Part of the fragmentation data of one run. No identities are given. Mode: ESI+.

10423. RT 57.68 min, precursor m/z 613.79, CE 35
281.1599 = 23.06
357.0629 = 4.44
409.2655 = 22.44
425.1796 = 33.62
461.1910 = 11.78
470.2233 = 18.27
485.1838 = 8.79
487.1204 = 11.22
505.3701 = 12.48
506.7385 = 10.85
515.2175 = 11.85
535.1613 = 20.00
539.1641 = 16.81
541.4297 = 11.76
550.6854 = 21.66
552.0912 = 33.59
555.1496 = 38.01
565.4104 = 27.81
577.0147 = 28.42
578.1829 = 100.00
595.4943 = 41.82
596.2209 = 80.32
598.1641 = 13.11
604.7279 = 41.02

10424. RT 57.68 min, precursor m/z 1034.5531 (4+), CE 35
1755.7400 = 17.75
1756.4553 = 14.82
1861.2976 = 9.84
1878.8201 = 9.74
1881.1609 = 27.44
1889.3923 = 9.23
1895.7758 = 11.32
1910.0500 = 17.20
1914.0992 = 100.00
1918.6906 = 8.68
1923.2903 = 10.16
1933.8234 = 20.42
1937.7708 = 6.52
1944.3451 = 7.48
1950.8160 = 10.68
1958.5995 = 9.05
1961.2765 = 24.61
1968.2523 = 7.80
1975.9949 = 9.80
1979.2029 = 30.93
1984.9137 = 8.14
1986.0536 = 42.60
1987.4138 = 14.34
1990.0823 = 15.47
1990.8844 = 46.70
1994.4908 = 54.83
1996.8483 = 16.63
1998.5511 = 53.81

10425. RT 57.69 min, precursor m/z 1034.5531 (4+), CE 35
1014.0876 = 2.08
1846.3175 = 3.09
1866.5754 = 12.70
1882.5608 = 4.69
1918.9294 = 14.79
1921.1345 = 10.96
1923.1174 = 11.13
1931.6324 = 2.57
1934.1248 = 19.64
1943.2312 = 2.73
1944.7626 = 2.08
1951.7242 = 6.01
1961.0917 = 31.20
1961.7015 = 2.01
1964.9784 = 4.70
1970.5159 = 2.53
1972.1608 = 2.35
1974.6566 = 46.58
1980.8953 = 47.66
1982.2880 = 2.43
1986.3265 = 100.00
1988.0148 = 4.41
1989.6217 = 26.78
1994.1213 = 7.37
1997.4319 = 4.37
1999.0242 = 12.76

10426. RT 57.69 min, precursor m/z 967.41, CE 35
361.7272 = 100.00

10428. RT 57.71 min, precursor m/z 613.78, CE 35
243.9662 = 42.82
357.2405 = 24.55
390.7564 = 8.06
432.0206 = 100.00
468.5227 = 65.92
470.3417 = 15.95
525.2390 = 44.63
536.6319 = 63.87
548.0883 = 28.22
553.6262 = 8.04
555.8771 = 17.68
576.1253 = 12.41
577.1616 = 51.22
586.4741 = 55.76
595.3356 = 50.05
604.0054 = 88.13
604.7750 = 31.54

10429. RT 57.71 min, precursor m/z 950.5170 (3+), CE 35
784.7933 = 7.73
1846.4259 = 28.32
1859.1844 = 7.71
1863.2802 = 9.22
1909.8167 = 11.38
1913.2562 = 6.00
1917.4781 = 6.62
1918.2548 = 11.14
1936.5222 = 9.17
1939.9166 = 100.00
1947.5237 = 28.49
1952.7572 = 27.29
1955.2239 = 16.93
1960.9988 = 7.36
1962.6809 = 10.32
1965.6619 = 34.67
1968.3383 = 12.23
1970.1810 = 17.94
1973.2433 = 25.54
1975.5411 = 8.67
1976.4095 = 36.57
1978.4845 = 10.86
1979.7708 = 35.67
1985.7941 = 13.26
1986.4471 = 17.52
1987.0651 = 7.33
1993.8395 = 15.14
1999.0597 = 6.96

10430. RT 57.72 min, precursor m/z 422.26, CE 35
173.8604 = 25.98
178.9457 = 37.89
195.2498 = 13.11
197.1018 = 23.89
210.0569 = 15.89
239.3001 = 25.63
247.9501 = 15.98
275.2479 = 37.92
279.3050 = 24.11
287.1884 = 22.80
288.8894 = 17.07
318.1617 = 84.62
319.2821 = 18.82
331.6712 = 86.28
337.0348 = 28.98
348.4114 = 21.03
351.3885 = 61.33
355.4008 = 63.82
362.2878 = 61.52
369.2443 = 87.74
371.1108 = 20.79
373.1442 = 100.00
378.0121 = 26.76
381.2487 = 25.00
386.7435 = 99.07
404.1452 = 30.83
405.4124 = 65.48
410.2721 = 51.46

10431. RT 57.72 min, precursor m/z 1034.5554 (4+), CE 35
1914.2906 = 6.82
1920.9713 = 100.00
1924.1534 = 7.15
1925.3835 = 10.08
1944.7220 = 9.27
1949.4977 = 3.62
1950.1105 = 39.45
1951.9689 = 18.60
1954.6301 = 6.09
1958.9164 = 4.22
1964.7390 = 15.32
1965.4149 = 14.21
1966.3021 = 7.45
1967.3622 = 40.23
1968.5697 = 4.52
1971.1511 = 11.62
1973.0719 = 10.06
1977.1564 = 9.43
1977.9529 = 9.55
1981.8344 = 48.32
1983.4924 = 26.76
1985.2672 = 7.92
1986.9515 = 18.36
1990.1735 = 5.13
1991.1951 = 10.64
1994.3033 = 7.50
1996.1604 = 60.35
1997.4396 = 16.99

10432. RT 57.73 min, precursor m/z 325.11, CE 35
212.0542 = 2.67
268.1404 = 100.00
269.1408 = 34.13
271.0703 = 2.94
289.0575 = 5.07
307.3109 = 6.24

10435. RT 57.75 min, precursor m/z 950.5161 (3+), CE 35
851.7088 = 26.95
901.6853 = 12.87
1055.2085 = 22.92
1311.8342 = 32.81
1462.3408 = 13.33
1841.5983 = 18.80
1864.5872 = 57.86
1900.0300 = 14.76
1908.3365 = 28.86
1918.9520 = 47.24
1931.2029 = 53.47
1937.7659 = 11.11
1940.3890 = 33.86
1944.6022 = 34.81
1950.1410 = 13.00
1952.4557 = 22.40
1956.4801 = 14.28
1957.7897 = 23.29
1968.1410 = 79.15
1969.9620 = 48.05
1971.3029 = 29.03
1978.4825 = 100.00
1980.1705 = 70.12
1981.3396 = 13.96
1982.1482 = 54.79
1987.7452 = 75.20
1989.2367 = 36.62
1999.2523 = 71.97

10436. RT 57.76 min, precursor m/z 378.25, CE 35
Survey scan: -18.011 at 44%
115.0515 = 6.68
144.8321 = 10.96
151.0880 = 9.47
169.1752 = 5.91
189.2199 = 5.49
212.9752 = 9.25
217.1995 = 12.52
218.1957 = 5.16
234.2498 = 6.30
265.3029 = 8.97
288.7226 = 10.05
292.8461 = 4.71
295.3110 = 5.39
296.1423 = 4.48
297.1151 = 5.82
313.0504 = 9.63
315.0792 = 4.49
319.9012 = 7.90
323.9858 = 6.36
327.0335 = 8.31
329.0118 = 49.85
333.9478 = 10.19
343.1157 = 35.91
348.1119 = 10.52
360.0468 = 100.00
361.0846 = 70.80
369.1546 = 8.62
369.9539 = 9.42

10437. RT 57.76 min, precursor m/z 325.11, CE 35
212.1767 = 4.43
243.2018 = 2.22
258.8841 = 2.17
268.1403 = 100.00
269.1519 = 54.39
278.9461 = 2.01
288.9660 = 12.84
307.1493 = 12.30

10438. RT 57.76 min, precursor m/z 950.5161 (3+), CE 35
911.8688 = 8.06
1055.1112 = 3.54
1149.7517 = 3.59
1310.3356 = 5.33
1721.6285 = 3.79
1838.7435 = 4.87
1885.3812 = 34.18
1887.2072 = 9.28
1903.4452 = 3.45
1922.2194 = 11.64
1923.6090 = 5.43
1935.7317 = 4.54
1939.1925 = 38.40
1942.8157 = 4.06
1953.9303 = 4.39
1954.8260 = 7.44
1956.3694 = 4.89
1958.6935 = 10.14
1961.6195 = 11.29
1967.7755 = 5.10
1977.8612 = 5.37
1978.5149 = 14.62
1982.2195 = 12.67
1985.5173 = 3.55
1994.8093 = 12.65
1995.5760 = 100.00
1998.3035 = 4.83
1999.9934 = 3.41

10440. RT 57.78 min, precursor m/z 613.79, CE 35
210.9807 = 32.25
261.0203 = 20.20
353.2280 = 20.58
366.2913 = 20.53
383.2280 = 51.46
475.4410 = 100.00
487.1249 = 40.50
550.1693 = 26.34
585.6309 = 88.43

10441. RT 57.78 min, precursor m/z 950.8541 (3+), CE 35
911.4429 = 9.71
1054.3223 = 10.14
1865.0256 = 64.50
1873.5538 = 7.98
1887.1194 = 17.54
1914.2709 = 11.30
1922.5599 = 14.54
1931.2067 = 9.09
1933.6293 = 17.50
1941.0062 = 7.62
1948.4738 = 7.14
1955.7750 = 100.00
1960.2479 = 28.10
1963.2291 = 44.38
1963.9651 = 9.55
1971.0050 = 8.76
1974.9011 = 11.29
1976.9929 = 8.00
1983.4342 = 34.94
1984.6301 = 24.00
1985.3328 = 21.63
1986.2307 = 11.61
1988.6154 = 12.10
1990.9626 = 27.51
1991.7181 = 9.97
1995.2096 = 26.98
1996.7770 = 10.42
1998.1942 = 60.99

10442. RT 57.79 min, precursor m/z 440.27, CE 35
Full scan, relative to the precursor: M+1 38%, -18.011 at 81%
189.1844 = 46.56
216.9768 = 25.39
250.1526 = 15.14
251.0040 = 12.04
255.8035 = 20.39
266.1037 = 17.10
269.9044 = 13.34
277.3378 = 34.40
300.2548 = 15.91
312.0843 = 16.49
315.9339 = 18.32
318.2153 = 23.82
352.0184 = 30.37
357.2837 = 15.83
373.0076 = 15.19
380.2729 = 17.77
381.2079 = 93.21
386.9786 = 26.00
388.0716 = 15.84
390.9985 = 25.20
392.6545 = 17.31
399.0319 = 15.78
404.3895 = 41.06
405.1700 = 14.62
409.4806 = 21.67
420.5163 = 31.69
422.4489 = 100.00
423.2707 = 78.42

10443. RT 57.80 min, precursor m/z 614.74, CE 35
351.3044 = 18.71
424.7313 = 40.31
516.4917 = 100.00
552.4952 = 20.24
578.1281 = 14.09
579.1049 = 79.00

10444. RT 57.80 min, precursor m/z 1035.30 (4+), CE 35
1714.5282 = 5.67
1836.9739 = 6.02
1849.9398 = 6.58
1872.5071 = 8.51
1879.4266 = 11.35
1893.0336 = 8.86
1909.6642 = 8.50
1914.6042 = 7.48
1918.1390 = 6.45
1923.1979 = 11.80
1929.9850 = 40.48
1936.5706 = 6.97
1945.2814 = 9.77
1949.2252 = 50.68
1958.6837 = 9.42
1959.4613 = 11.97
1963.3927 = 11.04
1965.2316 = 11.43
1969.9423 = 10.43
1972.5081 = 10.93
1979.0599 = 100.00
1981.3402 = 22.24
1982.3933 = 13.15
1986.4340 = 57.96
1987.6271 = 8.69
1989.8269 = 12.71
1991.8212 = 52.20
1996.2098 = 15.03

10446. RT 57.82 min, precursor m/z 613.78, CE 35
277.3108 = 23.75
405.1323 = 40.14
421.2427 = 37.35
433.3821 = 25.10
451.3323 = 36.89
485.1782 = 37.35
499.0068 = 22.91
517.8019 = 17.52
519.1587 = 14.06
523.1239 = 76.37
536.0439 = 51.22
549.2625 = 29.05
551.0019 = 12.32
553.1514 = 93.70
554.4920 = 20.90
565.7596 = 44.95
567.1435 = 31.81
567.9485 = 35.45
575.8235 = 84.03
577.1145 = 56.40
584.2429 = 37.52
595.2573 = 33.47
596.8621 = 60.84
603.4146 = 100.00

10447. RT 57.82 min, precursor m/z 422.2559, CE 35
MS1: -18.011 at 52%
206.9867 = 11.13
226.8131 = 9.36
264.7413 = 20.96
269.2350 = 15.87
271.2756 = 8.56
275.0452 = 11.99
277.2305 = 11.70
306.2693 = 11.36
311.2723 = 26.76
321.3818 = 24.35
325.2530 = 15.55
332.0412 = 10.85
337.2472 = 38.43
351.1742 = 24.69
355.2306 = 46.29
357.3077 = 7.68
358.0822 = 8.92
369.1812 = 41.31
373.3274 = 23.67
375.2159 = 11.57
381.0521 = 33.96
385.9392 = 9.51
386.9688 = 47.63
390.8163 = 22.88
392.4430 = 19.65
395.2746 = 7.90
404.1718 = 100.00
405.0545 = 69.92

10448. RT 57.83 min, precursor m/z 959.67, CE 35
394.3305 = 19.47
579.2308 = 19.29
697.8017 = 47.90
765.7539 = 15.21
873.3093 = 32.52
919.9310 = 60.55
951.6431 = 100.00

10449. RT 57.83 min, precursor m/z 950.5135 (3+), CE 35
851.0392 = 5.57
1867.5774 = 4.51
1896.8547 = 4.93
1900.8798 = 13.53
1908.1315 = 35.89
1911.0505 = 5.99
1914.9982 = 10.31
1921.5886 = 20.34
1925.1178 = 18.85
1927.6398 = 14.48
1931.6530 = 20.13
1935.6199 = 75.98
1943.6505 = 24.50
1949.8202 = 31.93
1950.5496 = 11.23
1952.2286 = 4.50
1953.6931 = 13.50
1955.9733 = 17.50
1969.5406 = 4.73
1973.2000 = 26.03
1976.7635 = 100.00
1979.6713 = 10.41
1980.8080 = 8.23
1984.2982 = 6.67
1987.5499 = 86.96
1992.0018 = 8.08
1996.4047 = 10.77
1997.4265 = 13.50

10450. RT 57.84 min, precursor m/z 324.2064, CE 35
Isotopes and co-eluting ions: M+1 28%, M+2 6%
163.0566 = 2.02
181.1185 = 4.28
195.2237 = 3.27
213.0875 = 3.11
229.1319 = 2.85
237.2321 = 3.33
250.9631 = 3.36
268.0924 = 29.83
269.2501 = 100.00
281.3157 = 3.43
289.0898 = 17.65
294.1791 = 4.08
307.0851 = 35.13

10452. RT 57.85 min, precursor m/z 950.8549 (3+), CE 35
912.5059 = 5.40
923.6877 = 3.96
1056.4558 = 2.87
1735.1681 = 11.38
1857.9250 = 5.00
1887.5341 = 30.96
1889.0072 = 9.99
1906.5123 = 4.68
1908.9930 = 4.97
1911.1180 = 4.92
1920.5944 = 96.63
1935.8121 = 11.54
1952.2037 = 2.79
1955.2991 = 3.99
1958.9089 = 20.95
1963.1854 = 4.21
1964.5956 = 16.94
1971.1453 = 3.26
1972.2854 = 33.11
1976.9608 = 39.01
1978.6057 = 11.34
1979.2297 = 29.17
1980.7205 = 100.00
1986.3453 = 6.25
1989.1023 = 2.87
1994.0881 = 34.01
1995.6765 = 3.38
1997.7953 = 5.10

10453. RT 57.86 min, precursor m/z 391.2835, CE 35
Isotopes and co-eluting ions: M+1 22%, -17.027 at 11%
125.0931 = 9.13
148.8532 = 59.47
150.0361 = 27.69
166.9849 = 38.01
168.0144 = 26.44
169.0195 = 13.06
170.8927 = 13.29
183.0391 = 8.83
189.0723 = 9.05
196.8222 = 9.09
203.0897 = 11.93
261.2074 = 28.17
261.8955 = 9.64
272.7282 = 7.74
279.1489 = 24.80
280.0629 = 38.50
281.3029 = 9.31
291.2641 = 9.66
315.3929 = 12.00
321.2941 = 21.46
325.2781 = 27.93
331.2050 = 9.04
339.0339 = 10.36
343.2142 = 46.58
356.9170 = 58.89
361.1241 = 14.98
374.2196 = 100.00
375.2845 = 10.47

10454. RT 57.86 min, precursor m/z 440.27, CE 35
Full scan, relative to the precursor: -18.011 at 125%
139.0851 = 23.10
155.1604 = 12.34
178.9845 = 15.98
195.1433 = 26.03
197.1995 = 18.57
201.0675 = 25.49
208.9185 = 14.98
223.2050 = 25.46
255.0465 = 22.07
276.8150 = 25.12
282.2218 = 28.25
325.0233 = 16.04
341.8563 = 10.19
350.1552 = 26.73
365.1933 = 14.45
373.3932 = 31.69
376.2116 = 11.76
381.1945 = 9.65
386.2340 = 37.23
387.1989 = 33.25
395.4330 = 32.35
399.1969 = 37.89
404.8642 = 12.84
405.4663 = 12.15
408.0208 = 17.04
421.8170 = 100.00
422.4231 = 39.36
423.1505 = 38.06

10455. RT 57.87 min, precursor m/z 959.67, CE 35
747.8185 = 100.00

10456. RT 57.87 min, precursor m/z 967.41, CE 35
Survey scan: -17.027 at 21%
318.2194 = 58.20
361.7622 = 78.61
757.6071 = 31.62
894.1219 = 100.00
921.1243 = 23.21

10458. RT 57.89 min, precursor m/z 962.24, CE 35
794.2739 = 49.66
828.6630 = 100.00
866.0762 = 56.35
919.4651 = 30.98

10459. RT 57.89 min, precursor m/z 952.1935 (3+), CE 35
912.8489 = 29.00
1312.3213 = 11.58
1842.2528 = 13.05
1843.7649 = 12.99
1875.3230 = 37.45
1897.3875 = 28.83
1900.7101 = 17.38
1920.7283 = 24.37
1932.7640 = 53.61
1945.7097 = 80.32
1946.7760 = 29.74
1948.2185 = 51.32
1950.2469 = 62.50
1954.9640 = 19.43
1958.8739 = 12.73
1963.1302 = 13.73
1964.5037 = 30.47
1965.7522 = 51.51
1968.3757 = 23.03
1969.9628 = 56.05
1973.8995 = 14.07
1976.0280 = 96.39
1979.0623 = 11.53
1988.9513 = 100.00
1990.9778 = 13.88
1992.7540 = 23.13
1996.3893 = 24.51
1998.6595 = 16.99

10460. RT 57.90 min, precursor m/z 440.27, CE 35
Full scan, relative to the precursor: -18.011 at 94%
133.0267 = 23.06
173.1865 = 13.73
176.8359 = 12.37
185.0771 = 16.59
213.1201 = 23.61
233.0352 = 13.71
257.0862 = 17.81
265.3103 = 23.82
267.0774 = 16.71
289.8332 = 30.25
326.1296 = 33.76
327.2666 = 12.39
329.0646 = 13.82
333.2736 = 39.28
348.8901 = 11.74
352.0702 = 11.35
373.1809 = 10.17
382.7199 = 10.74
388.4404 = 17.74
391.3881 = 10.10
394.7080 = 44.48
395.7911 = 18.92
402.8372 = 91.41
405.2819 = 42.80
407.4907 = 42.41
412.3319 = 37.40
422.1233 = 100.00
423.4631 = 13.70

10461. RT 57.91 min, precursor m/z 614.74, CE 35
238.9260 = 27.93
256.7431 = 37.43
323.1262 = 43.97
333.2979 = 20.00
350.2583 = 37.16
382.1544 = 28.15
415.4481 = 59.77
443.1871 = 50.49
452.9484 = 78.56
483.2242 = 41.55
516.6076 = 42.38
518.6211 = 47.71
538.1052 = 22.74
540.9456 = 14.73
551.8011 = 49.39
554.0007 = 21.41
560.5242 = 38.43
561.3758 = 28.91
564.8130 = 28.12
576.9985 = 24.30
577.7803 = 30.35
579.1699 = 62.65
585.5524 = 48.00
591.2731 = 100.00
596.1736 = 79.83
597.2582 = 77.69
600.4343 = 84.86

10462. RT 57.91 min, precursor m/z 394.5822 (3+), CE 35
151.1920 = 15.28
167.1175 = 9.93
186.9009 = 6.93
196.1870 = 4.50
199.0256 = 8.33
209.3515 = 5.31
244.1852 = 9.05
271.2686 = 4.99
286.9781 = 4.99
289.0077 = 6.13
290.5729 = 3.87
291.3146 = 5.20
304.3506 = 14.34
306.1282 = 6.08
319.4192 = 7.06
327.1809 = 19.41
333.3611 = 6.28
334.2399 = 7.62
337.1460 = 11.40
341.3212 = 26.44
345.2045 = 32.57
349.1711 = 7.50
352.8625 = 9.12
358.5339 = 9.58
376.2921 = 32.81
377.4131 = 100.00
383.6714 = 4.79
436.3687 = 10.13

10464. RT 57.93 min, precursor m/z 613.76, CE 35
329.0529 = 9.96
337.4160 = 16.14
385.1401 = 14.39
397.1838 = 12.83
410.6860 = 14.78
425.3707 = 19.53
433.2499 = 16.28
451.4489 = 14.09
452.1735 = 9.51
453.0241 = 12.05
457.1865 = 13.42
484.2993 = 7.44
487.4784 = 8.91
489.4750 = 33.67
500.5572 = 17.13
524.2968 = 13.54
533.6364 = 13.71
539.2910 = 69.58
551.0085 = 36.13
567.3981 = 17.93
569.3782 = 16.25
577.5829 = 51.76
579.4320 = 28.25
581.0343 = 22.18
584.0045 = 100.00
594.8349 = 25.37
598.9549 = 4.82

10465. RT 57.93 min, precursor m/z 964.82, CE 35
484.4473 = 12.02
625.5557 = 25.66
751.1567 = 13.05
765.3638 = 40.87
871.1489 = 71.09
874.9750 = 13.73
896.7259 = 20.58
901.8666 = 43.38
906.5663 = 94.24
911.4617 = 43.43
934.6633 = 100.00
946.2338 = 21.45

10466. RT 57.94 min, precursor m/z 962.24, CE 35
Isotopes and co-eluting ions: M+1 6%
625.4021 = 8.02
692.5173 = 9.10
742.8491 = 19.07
745.3972 = 19.41
801.8292 = 19.82
882.3432 = 10.34
898.7148 = 4.39
918.8654 = 17.47
926.1019 = 100.00
927.0911 = 4.82
943.9775 = 9.60

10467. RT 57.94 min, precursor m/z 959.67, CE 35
542.6581 = 39.70
796.9478 = 19.78
830.8785 = 40.62
853.3719 = 44.85
858.8739 = 100.00
920.3535 = 21.67
941.3757 = 73.54

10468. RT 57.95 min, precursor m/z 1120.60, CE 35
373.7365 = 12.79
492.2833 = 27.73
856.9698 = 28.91
1075.1212 = 100.00

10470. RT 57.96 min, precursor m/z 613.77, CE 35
298.8857 = 15.56
339.9545 = 20.41
391.0623 = 20.02
396.9703 = 12.67
412.9749 = 12.11
455.4357 = 19.79
479.2229 = 12.05
489.4094 = 32.03
516.9114 = 19.91
522.9704 = 15.53
535.8839 = 5.36
540.0625 = 23.36
557.2076 = 32.01
567.2759 = 100.00
568.1586 = 80.32
578.2285 = 85.64
580.8774 = 42.09
595.2313 = 30.83
596.5498 = 87.35

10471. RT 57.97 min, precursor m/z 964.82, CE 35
548.2110 = 21.06
732.1990 = 58.20
746.8465 = 11.17
799.2767 = 36.50
887.5261 = 43.24
926.1317 = 100.00
945.8360 = 30.74

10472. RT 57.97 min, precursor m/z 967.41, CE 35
482.9509 = 46.09
678.9080 = 12.17
782.6595 = 24.02
837.0849 = 69.04
840.5792 = 54.25
874.3195 = 34.42
878.3459 = 63.77
879.1413 = 47.29
930.9333 = 100.00
949.4899 = 84.42
962.7590 = 52.59

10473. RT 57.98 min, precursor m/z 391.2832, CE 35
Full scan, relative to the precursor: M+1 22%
113.0092 = 4.93
148.9511 = 33.08
149.9999 = 27.93
153.1149 = 8.56
157.0880 = 7.42
193.0554 = 5.08
200.9569 = 6.72
206.8527 = 6.41
225.0300 = 5.86
227.2303 = 5.11
228.9245 = 5.65
258.8161 = 4.76
273.0513 = 5.07
278.8527 = 29.00
280.1117 = 37.23
285.0341 = 5.32
307.2452 = 5.85
320.1403 = 7.40
325.3855 = 10.71
326.7451 = 5.69
333.2649 = 8.76
339.0533 = 4.78
343.1796 = 36.16
351.2988 = 7.32
356.9762 = 44.65
361.2191 = 7.28
374.1934 = 100.00
375.2224 = 34.89

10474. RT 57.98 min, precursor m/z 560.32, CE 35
168.8711 = 7.41
179.8589 = 28.17
236.8320 = 20.84
255.1443 = 8.10
285.2305 = 17.99
327.4081 = 11.48
388.3598 = 55.52
391.9254 = 8.79
425.2623 = 25.46
427.1808 = 19.38
439.2320 = 8.10
440.0039 = 33.11
445.4149 = 21.62
458.9045 = 14.12
467.2811 = 20.07
470.5404 = 31.49
474.1442 = 33.13
484.0460 = 22.95
487.8693 = 11.47
499.7898 = 22.61
508.5161 = 14.86
510.9628 = 8.08
514.2307 = 6.90
518.8245 = 7.57
523.6277 = 62.89
542.4429 = 100.00
543.5339 = 19.37
551.8824 = 31.10

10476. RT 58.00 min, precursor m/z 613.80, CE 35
179.1801 = 5.37
235.1294 = 8.93
283.1560 = 7.19
285.1598 = 24.94
331.3369 = 25.10
385.0870 = 26.59
393.6838 = 14.34
430.3345 = 16.76
448.2219 = 34.89
455.2933 = 16.99
485.0492 = 24.15
496.4932 = 8.92
513.2548 = 31.15
517.0666 = 23.97
539.4230 = 12.55
549.4841 = 39.28
566.4820 = 10.98
568.1413 = 46.17
570.5866 = 34.25
572.5762 = 100.00
576.0553 = 48.32
578.6324 = 31.05
585.7789 = 78.12
592.7585 = 49.05
595.3748 = 25.00
596.0781 = 17.27

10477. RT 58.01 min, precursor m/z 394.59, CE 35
126.9968 = 5.12
154.8959 = 23.08
189.0517 = 10.89
195.1257 = 4.29
196.9107 = 7.68
214.9800 = 8.67
218.9820 = 6.95
225.0457 = 20.25
257.1810 = 9.25
259.0329 = 23.69
261.8553 = 4.64
275.2466 = 5.88
279.0155 = 4.06
285.2731 = 16.24
303.8718 = 6.09
305.2567 = 12.15
319.0239 = 8.51
326.9526 = 27.83
336.0385 = 14.88
337.1699 = 21.51
339.1597 = 21.58
341.1433 = 12.27
345.0676 = 18.98
349.3972 = 15.54
356.3548 = 7.46
358.8136 = 16.22
375.9211 = 34.50
377.2452 = 100.00

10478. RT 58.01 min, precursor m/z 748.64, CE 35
433.2499 = 36.30
533.0637 = 21.37
544.4140 = 24.30
552.1456 = 30.00
553.5120 = 12.16
573.2569 = 12.14
574.3906 = 21.91
641.0876 = 36.47
655.4331 = 31.03
662.1539 = 22.51
674.1237 = 14.14
689.8121 = 18.26
712.3735 = 10.11
713.2382 = 100.00
719.6331 = 77.59
730.5571 = 25.95

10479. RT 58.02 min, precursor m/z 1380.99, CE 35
386.3501 = 73.73
544.1040 = 63.13
778.4583 = 69.68
1209.4031 = 43.90
1304.4580 = 100.00

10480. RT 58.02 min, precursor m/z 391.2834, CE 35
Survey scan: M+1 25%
124.9440 = 7.66
127.0408 = 7.92
135.0312 = 8.81
139.1000 = 10.76
148.9778 = 79.54
150.0380 = 22.09
167.0799 = 29.25
193.1001 = 11.35
196.9377 = 9.51
224.9001 = 5.98
238.2437 = 17.46
257.1621 = 7.14
261.1428 = 22.51
280.3065 = 5.92
291.2370 = 6.24
295.9435 = 6.38
304.0570 = 9.41
306.1449 = 14.56
328.6562 = 10.80
332.3775 = 13.79
333.3284 = 7.80
339.8758 = 16.44
343.1725 = 19.20
346.0904 = 8.75
357.0094 = 100.00
361.4397 = 33.98
374.1462 = 40.01
375.1573 = 43.70

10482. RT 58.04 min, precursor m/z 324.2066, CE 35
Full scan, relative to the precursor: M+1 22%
268.2440 = 100.00

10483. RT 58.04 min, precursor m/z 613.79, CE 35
279.0310 = 11.00
283.2892 = 28.17
299.2133 = 44.73
343.2477 = 20.02
357.0825 = 15.72
377.2858 = 20.18
391.3377 = 13.01
395.4338 = 17.31
398.4014 = 55.47
459.5317 = 34.01
493.4229 = 20.90
499.4193 = 14.67
523.8651 = 17.47
553.6637 = 70.51
554.4649 = 20.18
555.6174 = 8.26
565.4625 = 52.64
567.3998 = 16.46
568.0872 = 34.06
573.0204 = 51.22
577.2672 = 18.10
578.4825 = 12.95
595.4313 = 100.00
596.3642 = 48.54
599.3340 = 33.20

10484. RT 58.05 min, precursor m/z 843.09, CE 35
411.2543 = 6.87
515.2551 = 37.21
707.0469 = 19.42
745.3365 = 10.46
799.7941 = 70.07
822.2171 = 100.00
825.3329 = 33.25
833.4801 = 12.71
840.7469 = 7.58

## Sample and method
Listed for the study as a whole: food metagenome, blank sample
Mass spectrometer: LTQ-FT (Thermo Fisher Scientific)
This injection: food: Lactic acid bacteria beverages; organism: food metagenome
Study: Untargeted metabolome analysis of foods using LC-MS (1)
